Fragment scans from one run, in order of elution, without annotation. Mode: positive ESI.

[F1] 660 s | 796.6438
peaks:
  113.1253: 4
  117.0875: 7
  175.1261: 3
  183.2092: 3
  184.0723: 3
  199.1602: 3
  227.1989: 100
  228.2001: 13
  233.1692: 13
  283.2588: 7
  291.2065: 3
  309.2728: 10
  310.2787: 9
  311.2802: 4
  337.1003: 7
  338.1035: 3
  359.2766: 4
  389.2496: 9
  407.3073: 3
  409.7725: 3
  438.2975: 3
  447.3018: 3
  483.3824: 6
  487.3054: 4
  505.3281: 7
  513.3396: 5
  558.4279: 3
  563.3772: 7
  621.4182: 6
  641.5330: 3
  679.4657: 4
  737.5098: 4
  793.4811: 4
  793.5711: 3
  794.6214: 4
  796.6348: 92

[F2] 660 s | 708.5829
peaks:
  90.9714: 3
  125.0967: 2
  145.0967: 2
  147.1109: 2
  149.0885: 1
  151.1097: 2
  179.1033: 2
  186.1061: 2
  194.1791: 2
  217.1598: 2
  218.1587: 1
  227.1958: 27
  228.2020: 11
  253.1568: 2
  291.1642: 2
  309.2739: 2
  310.2798: 2
  311.2881: 7
  312.2925: 8
  325.2058: 2
  337.1051: 2
  355.2198: 2
  360.2643: 2
  365.1340: 71
  366.1410: 20
  383.2220: 2
  427.2434: 3
  452.2824: 1
  641.5078: 65
  642.4630: 3
  642.5141: 29
  643.5096: 5
  672.4800: 2
  705.4714: 2
  705.5272: 3
  708.5797: 100

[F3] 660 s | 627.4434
peaks:
  117.0839: 32
  127.0703: 24
  151.1105: 34
  157.1202: 29
  158.1205: 24
  175.1288: 100
  177.1212: 29
  197.1147: 27
  215.1405: 28
  233.1706: 41
  244.1653: 40
  261.1852: 32
  279.2003: 27
  283.2618: 31
  302.2068: 24
  307.2609: 66
  309.2773: 28
  321.2400: 27
  325.1990: 42
  331.2041: 27
  342.2180: 28
  345.2040: 32
  387.2386: 25
  389.2463: 67
  438.7769: 28
  445.2820: 25
  447.2897: 76
  448.2935: 27
  467.3150: 60
  483.3805: 25
  505.3300: 65
  563.3725: 43
  621.4278: 30
  624.4641: 29
  624.5224: 31
  625.4751: 80

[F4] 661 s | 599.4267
peaks:
  105.0306: 3
  113.0561: 4
  119.0801: 3
  133.0936: 4
  151.1085: 23
  152.1122: 7
  159.0788: 3
  160.0847: 3
  163.1054: 4
  179.1064: 6
  181.1116: 4
  201.1190: 3
  205.0794: 9
  217.1178: 3
  243.1704: 8
  261.1814: 15
  279.1949: 9
  283.2587: 4
  307.2610: 3
  309.2736: 4
  315.1537: 12
  315.1964: 4
  317.1704: 13
  319.1874: 81
  320.1811: 4
  343.2274: 4
  412.3900: 3
  443.3484: 100
  444.3520: 37
  457.3637: 4
  485.3587: 20
  486.3582: 5
  487.4095: 3
  501.3892: 5
  597.4335: 3
  599.4319: 10

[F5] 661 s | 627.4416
peaks:
  95.0802: 29
  115.0709: 49
  117.0864: 71
  151.1122: 40
  175.1299: 63
  186.1170: 26
  233.1713: 66
  255.1512: 24
  261.1808: 37
  283.2610: 49
  291.2167: 27
  302.2029: 40
  307.2591: 55
  311.3047: 32
  313.2675: 24
  319.1845: 33
  331.2084: 39
  343.2292: 25
  367.2155: 34
  371.2509: 35
  387.2313: 31
  389.2433: 40
  390.2551: 29
  429.2821: 56
  438.2801: 40
  438.7799: 29
  447.2926: 100
  448.2943: 29
  467.8063: 32
  469.3595: 32
  505.3256: 52
  511.3656: 28
  563.3752: 94
  621.4178: 83
  622.4232: 39
  625.4752: 100

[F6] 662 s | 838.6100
peaks:
  99.0770: 24
  117.0884: 54
  157.1194: 32
  175.1295: 100
  176.1350: 18
  183.2069: 21
  197.1126: 17
  216.9191: 15
  227.1955: 41
  233.1716: 74
  234.1750: 19
  291.2154: 44
  309.2363: 24
  309.2786: 56
  364.1771: 15
  371.2279: 15
  389.2617: 22
  447.2859: 33
  467.8085: 18
  483.3470: 17
  496.3272: 29
  496.8302: 19
  505.3417: 21
  545.8582: 15
  558.4096: 17
  563.3724: 19
  641.4321: 16
  656.5064: 17
  659.4867: 16
  679.4598: 21
  796.5820: 15
  834.7025: 38
  835.5972: 31
  835.7139: 34
  836.6155: 21
  838.5991: 30

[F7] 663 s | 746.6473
peaks:
  183.2088: 2
  269.0973: 3
  309.2760: 100
  310.2788: 25
  311.2901: 5
  409.2628: 3
  438.2857: 4
  447.2920: 4
  467.3078: 4
  467.8055: 2
  496.3262: 3
  525.3476: 3
  554.8768: 2
  737.5037: 2
  744.5262: 5
  744.8406: 11
  746.6453: 4

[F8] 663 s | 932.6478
peaks:
  101.0918: 7
  115.0689: 9
  117.0869: 18
  157.1182: 15
  159.1339: 13
  175.1283: 37
  186.1204: 32
  215.1423: 17
  233.1703: 21
  244.1615: 30
  273.1858: 28
  291.2097: 10
  302.2046: 12
  322.2167: 8
  331.2199: 18
  389.2464: 18
  447.2900: 10
  505.3313: 15
  506.3362: 11
  563.3709: 21
  621.4252: 28
  679.4616: 29
  680.4700: 9
  735.4831: 9
  737.4916: 15
  738.5028: 16
  795.5486: 16
  796.5560: 12
  853.5810: 15
  921.1530: 7
  928.6112: 7
  929.1609: 78
  929.6649: 100
  930.1699: 59
  930.6678: 26
  932.6447: 62

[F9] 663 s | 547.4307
peaks:
  113.0594: 6
  133.0579: 8
  148.1141: 6
  176.9948: 4
  179.0966: 4
  199.1652: 17
  200.1687: 5
  219.0948: 7
  223.1193: 5
  227.2050: 5
  231.1290: 5
  233.1152: 8
  235.0180: 4
  235.1282: 100
  235.1690: 4
  236.1321: 14
  237.1434: 5
  252.1196: 4
  261.1441: 17
  263.1508: 4
  265.2496: 4
  283.2630: 4
  337.1058: 16
  338.1028: 9
  351.2880: 4
  373.1165: 5
  381.3169: 5
  407.2207: 4
  456.3799: 5
  458.2660: 4
  460.3746: 4
  529.4239: 4
  545.4063: 28
  545.4688: 5
  545.5345: 4
  547.4331: 36

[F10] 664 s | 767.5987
peaks:
  77.0335: 5
  148.1162: 5
  149.0536: 5
  153.1293: 4
  184.0716: 9
  189.1617: 5
  207.2039: 4
  209.1133: 6
  230.1581: 5
  259.1305: 7
  260.2323: 8
  261.2375: 6
  283.2603: 100
  284.2625: 29
  285.2660: 7
  307.2596: 5
  307.3253: 4
  308.2665: 13
  309.2778: 9
  331.1436: 4
  335.1569: 5
  337.1020: 4
  381.1531: 4
  444.3429: 4
  485.2876: 7
  572.6774: 5
  630.0385: 5
  641.5173: 10
  642.5031: 5
  651.4844: 5
  745.5057: 8
  764.5765: 14
  765.5149: 6
  765.5871: 29
  765.6703: 8
  767.6043: 57

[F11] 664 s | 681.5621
peaks:
  151.1066: 2
  185.1289: 1
  243.1320: 1
  262.2549: 1
  283.2602: 7
  284.2632: 4
  285.2680: 2
  337.1037: 17
  338.1050: 3
  365.1343: 36
  366.1375: 8
  367.1385: 1
  397.2718: 1
  399.2169: 1
  399.2418: 1
  401.2294: 1
  527.4096: 1
  528.4128: 1
  615.4944: 3
  678.5280: 1
  679.5477: 16
  681.5626: 100

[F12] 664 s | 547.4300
peaks:
  100.1078: 9
  123.1155: 7
  135.1143: 6
  153.1236: 5
  169.0484: 7
  187.1454: 5
  197.1346: 10
  199.1660: 8
  205.0621: 5
  233.1139: 28
  234.0828: 7
  235.1300: 100
  236.1328: 17
  236.1570: 9
  251.2356: 7
  263.1572: 5
  269.0682: 8
  294.3019: 7
  298.2649: 6
  337.1017: 15
  338.1009: 8
  418.3409: 7
  517.4342: 5
  545.4148: 20
  545.4860: 5
  547.4283: 42

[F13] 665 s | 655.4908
peaks:
  93.0664: 4
  151.1108: 5
  153.1227: 4
  163.1009: 3
  167.0998: 3
  175.1192: 4
  176.0758: 3
  183.0997: 3
  191.1442: 3
  195.1172: 3
  213.1130: 3
  214.1614: 3
  225.1461: 3
  302.1923: 3
  309.2395: 7
  309.2768: 100
  310.2769: 11
  311.2935: 3
  319.2152: 8
  337.1052: 23
  338.1078: 22
  339.1044: 9
  345.2400: 11
  369.2194: 3
  371.2167: 3
  371.2545: 5
  373.2006: 5
  373.2357: 11
  397.2728: 3
  401.2294: 5
  403.2466: 5
  452.3269: 3
  652.5190: 7
  653.4825: 6
  653.5238: 10
  655.4951: 34

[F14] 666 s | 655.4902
peaks:
  89.0555: 3
  105.0649: 3
  147.1106: 3
  151.1076: 6
  174.1349: 4
  207.1293: 4
  213.1616: 4
  220.1378: 3
  235.1263: 3
  263.2329: 4
  265.2571: 4
  305.2516: 3
  309.2769: 100
  310.2794: 11
  319.2182: 7
  323.1971: 3
  323.2647: 3
  335.2540: 4
  337.1062: 24
  338.1073: 28
  339.1115: 14
  339.1954: 4
  344.1972: 4
  345.2344: 6
  371.2513: 5
  373.2415: 4
  375.2202: 4
  375.2478: 4
  395.2565: 5
  397.2615: 15
  398.2681: 9
  401.2288: 5
  403.2464: 10
  652.5563: 3
  653.5268: 23
  655.4943: 50

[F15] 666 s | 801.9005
peaks:
  117.0877: 30
  135.0973: 18
  157.1191: 30
  166.1261: 23
  175.1296: 63
  186.1208: 39
  215.1309: 19
  227.2039: 26
  233.1717: 100
  235.1548: 28
  244.1649: 25
  267.1761: 22
  291.2164: 19
  302.2061: 18
  309.2260: 21
  325.2163: 22
  331.2113: 18
  337.1024: 65
  380.2554: 23
  389.2675: 24
  390.2562: 15
  447.2975: 20
  467.3053: 16
  489.3772: 20
  505.3282: 26
  554.8723: 16
  563.3676: 16
  581.4052: 17
  603.4114: 16
  679.4617: 21
  737.5129: 26
  795.5452: 20
  796.5641: 19
  798.6420: 45
  799.5127: 19
  799.5870: 48

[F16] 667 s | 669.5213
peaks:
  135.1134: 13
  153.1205: 7
  169.1181: 5
  177.1594: 5
  179.1228: 5
  181.0767: 5
  225.1681: 5
  227.2001: 8
  228.1972: 10
  237.1528: 5
  245.1508: 5
  301.1731: 6
  307.2566: 7
  309.2734: 5
  312.2957: 5
  323.2540: 24
  324.2555: 8
  325.1993: 9
  343.2204: 9
  351.2692: 5
  359.2117: 6
  365.1338: 38
  371.2309: 5
  383.2174: 6
  385.2382: 35
  386.2389: 10
  387.2448: 14
  389.2589: 5
  411.2535: 5
  413.2582: 11
  414.2688: 5
  665.5659: 8
  666.4833: 8
  666.5479: 13
  667.5079: 24
  669.5187: 100

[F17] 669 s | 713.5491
peaks:
  109.1024: 3
  168.1080: 2
  215.1844: 2
  227.2014: 4
  228.1971: 7
  230.2110: 3
  243.1794: 2
  307.2591: 9
  323.2533: 15
  329.2013: 3
  361.2722: 3
  369.3405: 2
  385.2337: 2
  401.2162: 3
  413.2854: 3
  417.2131: 3
  429.2504: 3
  431.2773: 3
  437.2843: 2
  447.3145: 3
  455.2875: 2
  477.3650: 3
  485.3550: 3
  513.3584: 2
  547.5095: 3
  641.5119: 5
  642.5106: 23
  643.5190: 6
  644.5085: 3
  709.5206: 2
  709.5859: 7
  710.5811: 13
  711.4500: 4
  711.5570: 10
  711.5781: 11
  713.5499: 100

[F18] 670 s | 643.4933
peaks:
  100.0400: 7
  119.0803: 11
  127.0706: 6
  181.1184: 6
  183.1297: 6
  187.1461: 6
  211.0906: 8
  217.1206: 9
  221.0707: 6
  223.1545: 7
  260.1271: 6
  263.2319: 6
  309.2781: 14
  325.1942: 8
  335.3557: 7
  337.0987: 6
  337.2804: 7
  344.1906: 7
  345.1996: 10
  345.2561: 6
  357.1935: 11
  359.2035: 7
  369.2647: 6
  385.2526: 9
  387.2484: 58
  388.2669: 7
  427.2683: 6
  451.3324: 8
  566.4339: 7
  585.4518: 6
  626.8608: 7
  640.5443: 20
  640.6050: 9
  641.5056: 100
  641.6055: 8
  643.4929: 44

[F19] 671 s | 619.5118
peaks:
  115.0908: 9
  124.1152: 8
  133.1020: 14
  135.1129: 18
  137.0970: 8
  145.1004: 8
  147.1130: 10
  151.1040: 12
  167.1000: 8
  175.1264: 15
  187.1461: 8
  193.1564: 9
  206.1338: 13
  227.1227: 16
  227.2001: 32
  233.1765: 9
  269.2486: 9
  283.2626: 20
  307.1833: 16
  310.2787: 8
  311.3095: 11
  312.3042: 14
  338.2878: 8
  339.2856: 14
  351.7144: 9
  395.3562: 13
  445.3594: 11
  505.3199: 13
  616.4543: 9
  616.4937: 17
  616.6208: 11
  616.6632: 8
  617.4722: 47
  617.4991: 36
  617.6010: 11
  619.5191: 100

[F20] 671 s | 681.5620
peaks:
  209.1129: 1
  283.2611: 7
  284.2633: 10
  285.2658: 2
  337.1021: 19
  338.1067: 6
  343.2275: 1
  361.2356: 4
  365.1340: 53
  366.1395: 10
  367.1430: 2
  397.2704: 5
  401.2267: 4
  403.2498: 1
  527.3977: 3
  615.4971: 3
  678.5338: 4
  679.5463: 23
  681.5623: 100

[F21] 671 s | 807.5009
peaks:
  337.1023: 35
  338.1071: 7
  381.2605: 5
  493.3834: 100
  494.3860: 24
  495.3931: 7
  641.5131: 3

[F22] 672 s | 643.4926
peaks:
  95.0802: 6
  109.0974: 6
  119.0730: 7
  121.1026: 8
  133.0803: 12
  161.0906: 9
  167.1021: 8
  223.0903: 10
  227.1324: 7
  233.0724: 6
  255.1952: 7
  261.1516: 6
  298.2398: 6
  308.2970: 8
  309.2702: 7
  317.1815: 7
  319.1859: 9
  333.1765: 6
  335.3335: 9
  337.3074: 10
  339.3195: 9
  345.1984: 11
  359.2188: 23
  361.2346: 7
  363.2566: 12
  387.2484: 100
  387.2935: 7
  388.2524: 17
  389.2544: 8
  485.3773: 8
  597.4955: 6
  639.6073: 8
  640.5500: 10
  641.5035: 69
  641.6252: 13
  643.4940: 73

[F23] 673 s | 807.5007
peaks:
  184.0705: 5
  323.2620: 3
  337.1030: 32
  338.1048: 5
  381.2488: 2
  493.3842: 100
  494.3886: 29
  495.3858: 3
  803.5482: 2
  805.6454: 2

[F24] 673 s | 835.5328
peaks:
  99.0768: 7
  115.0704: 3
  117.0873: 16
  157.1205: 3
  175.1319: 10
  195.1396: 3
  227.1948: 3
  233.1728: 12
  273.1831: 5
  291.2140: 9
  309.2761: 26
  310.2800: 5
  311.2859: 3
  331.2248: 4
  364.1758: 4
  365.1339: 58
  366.1386: 8
  381.2585: 8
  389.2531: 5
  407.3013: 4
  438.7988: 4
  447.3008: 3
  493.3857: 100
  494.3906: 20
  496.3306: 5
  505.3314: 6
  506.3390: 3
  509.3705: 4
  563.3770: 4
  612.4190: 3
  621.4163: 5
  629.4755: 3
  737.5024: 6
  795.5498: 4
  832.6605: 7
  833.6732: 4

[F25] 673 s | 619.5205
peaks:
  119.0825: 7
  127.1416: 11
  133.0988: 9
  155.1022: 7
  165.0510: 9
  186.1200: 7
  193.1184: 8
  202.0880: 7
  211.0958: 8
  225.1276: 7
  227.1381: 7
  227.1979: 83
  228.2003: 16
  233.1796: 7
  251.1222: 9
  283.2581: 8
  294.2396: 7
  307.1863: 13
  315.2858: 7
  327.2276: 8
  335.2624: 7
  337.1128: 7
  339.2887: 9
  363.2596: 18
  380.2450: 7
  467.3841: 10
  493.3794: 10
  546.3643: 7
  546.4468: 8
  615.4680: 9
  616.4683: 13
  616.5161: 8
  616.6033: 17
  617.4810: 31
  617.6204: 14
  619.5233: 100

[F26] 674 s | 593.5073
peaks:
  91.0662: 6
  95.0785: 6
  109.0955: 4
  121.0615: 5
  125.0578: 4
  125.0887: 4
  126.0991: 4
  133.0981: 4
  163.1061: 4
  168.1091: 4
  177.1263: 6
  187.1418: 6
  189.1204: 4
  193.1562: 4
  201.1272: 5
  211.1002: 5
  229.1018: 7
  248.2416: 5
  266.2280: 5
  275.1538: 4
  284.2642: 8
  305.1671: 4
  310.3061: 4
  311.1455: 4
  311.1992: 4
  313.1783: 4
  313.2278: 4
  327.2150: 4
  365.1401: 6
  368.3299: 4
  370.2656: 3
  482.3362: 5
  590.4497: 5
  591.4495: 12
  591.4896: 17
  593.5093: 100

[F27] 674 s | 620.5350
peaks:
  99.0370: 5
  105.0678: 6
  108.0816: 6
  139.1082: 5
  143.0845: 5
  153.0870: 4
  159.0876: 5
  167.1062: 11
  183.0972: 7
  185.0936: 7
  193.0812: 5
  195.1751: 5
  202.1707: 4
  211.0912: 7
  217.1154: 5
  227.1980: 100
  228.2018: 14
  235.1302: 5
  283.2544: 5
  307.1839: 40
  308.1896: 8
  341.1907: 6
  363.2642: 5
  367.2414: 5
  379.2754: 6
  395.3607: 5
  396.3622: 6
  409.2761: 7
  503.3694: 5
  505.3408: 5
  616.6190: 7
  617.4731: 6
  617.5136: 11
  617.6328: 6
  618.4821: 10
  620.5301: 41

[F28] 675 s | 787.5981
peaks:
  93.0635: 4
  123.1115: 6
  149.0882: 5
  157.1151: 5
  175.1257: 9
  179.1063: 5
  184.0704: 82
  189.1181: 7
  203.1507: 5
  217.0823: 6
  262.2488: 5
  309.2748: 100
  309.3265: 5
  310.2802: 14
  337.0951: 5
  338.7105: 5
  346.2730: 5
  353.3003: 10
  403.2432: 5
  445.2262: 12
  446.2344: 7
  501.2801: 7
  608.5638: 19
  609.5797: 5
  626.5757: 5
  627.5752: 7
  653.4873: 8
  687.4982: 5
  701.5357: 5
  710.8697: 5
  737.5359: 5
  783.5795: 7
  784.5542: 6
  784.6075: 5
  785.5757: 20
  787.5980: 66

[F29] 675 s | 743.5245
peaks:
  99.0788: 6
  115.0714: 6
  117.0856: 19
  157.0990: 6
  157.1186: 15
  175.1293: 30
  186.1189: 19
  215.1397: 6
  215.1618: 7
  233.1701: 25
  244.1624: 15
  273.1940: 7
  302.2046: 7
  309.2772: 100
  310.2800: 15
  349.2531: 6
  389.2513: 10
  409.2640: 7
  409.7711: 8
  438.2889: 6
  447.2910: 15
  448.2964: 6
  467.3082: 6
  505.3369: 17
  525.3557: 6
  563.3692: 17
  564.3755: 6
  621.4232: 7
  679.4604: 12
  680.4546: 6
  737.4955: 16
  738.5076: 8
  740.5807: 6
  741.5263: 8
  741.5721: 9
  743.5342: 8

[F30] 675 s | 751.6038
peaks:
  111.1474: 1
  115.0700: 1
  117.0868: 1
  121.0646: 1
  123.0777: 1
  131.0827: 1
  146.9778: 2
  151.1109: 1
  166.0867: 1
  177.1080: 2
  227.1412: 1
  227.1986: 45
  228.2002: 9
  256.1272: 1
  274.1422: 1
  283.2594: 2
  305.1680: 2
  308.2739: 2
  309.2783: 19
  310.2805: 15
  311.2843: 5
  313.7228: 1
  320.1446: 4
  321.1500: 1
  359.2914: 2
  421.3425: 1
  469.2969: 1
  593.4318: 1
  616.4976: 2
  692.5920: 2
  737.5220: 1
  748.5448: 2
  748.5948: 2
  749.5295: 2
  749.5896: 3
  751.6036: 100

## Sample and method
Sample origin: Homo sapiens
MS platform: maXis
Study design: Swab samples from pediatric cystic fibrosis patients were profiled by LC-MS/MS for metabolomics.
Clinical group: pediatric cystic fibrosis
Method: maXis LC-MS/MS
Title: Pediatric CF samples
